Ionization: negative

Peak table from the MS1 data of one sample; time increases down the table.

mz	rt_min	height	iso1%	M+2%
775.305	6.56	7.1e0	-	-
178.849	6.60	1.9e1	-	-
145.903	6.60	1.3e1	-	-
246.856	6.60	1.1e1	-	-
200.894	6.60	8.1e0	-	-
301.796	6.60	5.2e0	-	-
627.667	6.60	4.1e0	-	-
174.866	6.61	1.3e1	-	-
577.139	6.63	8.1e0	-	-
515.104	6.65	1.5e1	-	-
270.863	6.65	9.9e0	-	-
739.347	6.65	5.1e0	-	-
102.936	6.67	1.0e1	-	-
148.897	6.68	1.3e1	-	-
609.137	6.68	6.1e0	-	-
304.783	6.70	1.4e1	-	-
186.886	6.70	7.1e0	-	-
362.715	6.72	4.2e0	-	-
416.764	6.72	4.1e0	-	-
222.822	6.73	6.1e0	-	-
136.895	6.73	5.1e0	-	-
140.899	6.75	2.0e1	-	-
214.829	6.75	4.1e0	-	-
494.701	6.75	3.0e0	-	-
250.939	6.77	1.4e1	-	-
739.203	6.77	1.3e1	-	-
190.888	6.77	1.2e1	-	-
100.934	6.80	9.1e0	-	-
374.803	6.82	3.0e0	-	-
243.854	6.84	1.0e1	-	-
163.888	6.84	8.1e0	-	-
137.008	6.85	1.2e1	-	-
145.900	6.87	1.2e1	-	-
178.847	6.89	1.5e1	-	-
825.367	6.89	4.7e0	-	-
246.857	6.90	1.0e1	-	-
101.965	6.90	7.8e0	-	-
259.827	6.92	7.1e0	-	-
192.884	6.92	6.1e0	-	-
115.918	6.94	2.2e1	-	-
